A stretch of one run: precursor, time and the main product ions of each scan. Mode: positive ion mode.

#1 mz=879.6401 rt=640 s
579.5255 = 999
580.5289 = 696
578.5214 = 614
605.5408 = 601
606.5441 = 480
604.5369 = 308
577.5156 = 195
603.5348 = 58
581.5395 = 57
862.7822 = 49
582.5430 = 39
576.5056 = 37
876.9860 = 18
550.4916 = 17
607.5533 = 17
266.2564 = 15
608.5646 = 15
265.2516 = 14

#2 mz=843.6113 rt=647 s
195.0346 = 999
843.6204 = 215
116.9669 = 36
785.5927 = 22
184.0732 = 11

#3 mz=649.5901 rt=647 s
649.5916 = 999
369.3536 = 224
361.3065 = 115
373.3089 = 59
313.2938 = 22
347.2903 = 22
233.2292 = 17
333.2843 = 14
387.3275 = 14
149.1306 = 14
415.3500 = 13
135.1160 = 13
497.4403 = 13
161.1321 = 12
219.2131 = 12
465.4374 = 12
257.2338 = 11
243.2162 = 11
93.0708 = 11
215.1743 = 10
301.2927 = 10
523.4460 = 10
455.3610 = 9
205.1901 = 8
81.0695 = 8
315.3000 = 7
273.2561 = 7
119.0835 = 7
259.2421 = 7
243.2228 = 7
537.4602 = 7
495.3995 = 6
441.3741 = 6
191.1723 = 6
189.1600 = 6
369.3887 = 5

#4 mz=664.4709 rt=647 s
369.3507 = 999
647.5700 = 366
664.4661 = 282
647.5444 = 142
629.5439 = 140
647.6370 = 95
496.2606 = 83
189.1609 = 51
147.1179 = 45
161.1375 = 24

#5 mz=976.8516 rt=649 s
976.8500 = 999
677.5705 = 319
603.5320 = 159
675.5507 = 60
782.5618 = 40
679.5776 = 35
267.2691 = 35
782.5914 = 18
959.7955 = 16
959.8239 = 16
339.2852 = 13
958.9103 = 11
655.5717 = 10
184.0710 = 8
974.6772 = 6
615.4880 = 5

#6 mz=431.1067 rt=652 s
237.0826 = 999
195.0353 = 693
116.9676 = 153
431.1100 = 74
134.9772 = 29
152.9895 = 15

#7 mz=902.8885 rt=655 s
603.5329 = 999
601.5154 = 215
605.5482 = 198
579.5326 = 58
629.5464 = 51
885.7958 = 41
577.5190 = 34
603.6206 = 23
575.5005 = 18
602.5280 = 14
885.7661 = 14
602.6221 = 14
265.2529 = 12
339.2865 = 10

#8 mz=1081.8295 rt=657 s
1081.8324 = 999
195.0352 = 775
1021.9625 = 58
184.0711 = 57
369.3500 = 48
116.9679 = 38
370.3614 = 32
1078.2993 = 17
1078.4337 = 13
1064.0068 = 13
797.6904 = 12

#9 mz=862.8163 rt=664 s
862.8148 = 999
589.5522 = 841
563.5367 = 794
565.5536 = 263
845.7973 = 177
577.5164 = 160
591.5649 = 96
575.4987 = 75
603.5311 = 61
561.5208 = 54
860.0464 = 22
645.6043 = 13
549.4871 = 12
604.5422 = 11
579.5256 = 10
551.5319 = 9

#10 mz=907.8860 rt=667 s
606.5515 = 999
608.5662 = 589
605.5477 = 479
607.5623 = 285
634.5812 = 175
578.5201 = 124
577.5163 = 69
633.5788 = 63
580.5358 = 30
550.4873 = 20
662.6134 = 19
579.5334 = 18
890.8254 = 18
904.9252 = 17

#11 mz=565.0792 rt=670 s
371.0537 = 999
195.0353 = 238
329.0078 = 146
565.0806 = 95
310.9937 = 63
268.9495 = 24
116.9685 = 23
294.9997 = 12

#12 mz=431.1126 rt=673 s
237.0827 = 999
195.0355 = 618
116.9679 = 131
431.1120 = 98
134.9784 = 30
152.9889 = 11
413.1010 = 11

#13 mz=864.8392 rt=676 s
591.5665 = 999
565.5554 = 738
864.8312 = 715
563.5392 = 251
577.5175 = 195
847.8152 = 150
605.5497 = 50
579.5298 = 41
806.5637 = 37
593.5851 = 34
619.5970 = 21
847.7603 = 15
647.6277 = 13
782.5707 = 13

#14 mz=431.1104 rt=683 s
237.0832 = 999
195.0356 = 580
116.9686 = 131
431.1130 = 79
134.9787 = 27

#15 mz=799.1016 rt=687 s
411.0449 = 999
217.0175 = 444
605.0726 = 299
799.1036 = 166
587.0630 = 45
393.0365 = 25
781.0798 = 11

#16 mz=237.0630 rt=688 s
116.9684 = 999
195.0362 = 872
134.9788 = 84
88.9375 = 42
114.9524 = 31
152.9890 = 25
92.9333 = 11

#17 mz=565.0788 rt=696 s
371.0537 = 999
195.0356 = 230
329.0081 = 115
565.0830 = 98
310.9962 = 47
268.9502 = 25
353.0427 = 23
116.9680 = 18
295.0021 = 13

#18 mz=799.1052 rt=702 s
411.0471 = 999
217.0175 = 559
605.0729 = 348
799.1035 = 189
587.0583 = 44
393.0367 = 32
781.0931 = 12

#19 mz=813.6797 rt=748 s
813.6794 = 999
184.0730 = 253
795.6748 = 7
185.0769 = 5

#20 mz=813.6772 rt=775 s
813.6806 = 999
184.0732 = 249
185.0753 = 8
795.6758 = 7

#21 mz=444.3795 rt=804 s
444.3811 = 999
59.0628 = 493
427.3061 = 471
315.1807 = 371
250.1783 = 309
427.3790 = 250
384.2156 = 182
185.1181 = 145
347.3182 = 130
427.2823 = 86
217.0143 = 55
427.3541 = 38
195.0332 = 26
165.0879 = 24
57.0712 = 21
362.1995 = 18
121.1010 = 10
89.0576 = 9

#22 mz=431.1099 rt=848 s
237.0822 = 999
195.0354 = 600
116.9676 = 126
431.1104 = 94
134.9782 = 31

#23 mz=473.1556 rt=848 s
237.0814 = 999
195.0350 = 808
279.0931 = 215
116.9677 = 135
473.1607 = 107
134.9784 = 59
412.9592 = 52
388.2139 = 37
279.1497 = 27
59.0621 = 25
217.0151 = 21

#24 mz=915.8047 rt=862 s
915.8057 = 999
721.5056 = 159
59.0627 = 76
833.5753 = 71
253.0891 = 55
195.0370 = 28

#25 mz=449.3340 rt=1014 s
59.0629 = 999
195.0359 = 275
254.9729 = 213
116.9676 = 86
232.9924 = 81
238.9993 = 74
284.9682 = 72
196.0391 = 60
255.1214 = 51
254.0950 = 34
197.0388 = 30

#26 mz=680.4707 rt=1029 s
663.4536 = 999
607.3882 = 317
551.3286 = 179
495.2649 = 157
680.4743 = 136
439.2029 = 17

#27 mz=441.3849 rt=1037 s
383.3062 = 999
441.3815 = 919
59.0630 = 747
378.1872 = 661
381.0147 = 522
217.0147 = 448
424.2557 = 400
195.0358 = 322
116.9659 = 131
259.0598 = 117
315.1509 = 86

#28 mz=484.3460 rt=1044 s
484.3523 = 999
467.3232 = 324
101.0598 = 118
422.1881 = 58

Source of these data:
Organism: Homo sapiens
Method: positive mode
Time: baseline
Treatment: before aromatase inhibitor therapy
Clinical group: stopped therapy within 6 months due to arthralgia
Material: serum
Data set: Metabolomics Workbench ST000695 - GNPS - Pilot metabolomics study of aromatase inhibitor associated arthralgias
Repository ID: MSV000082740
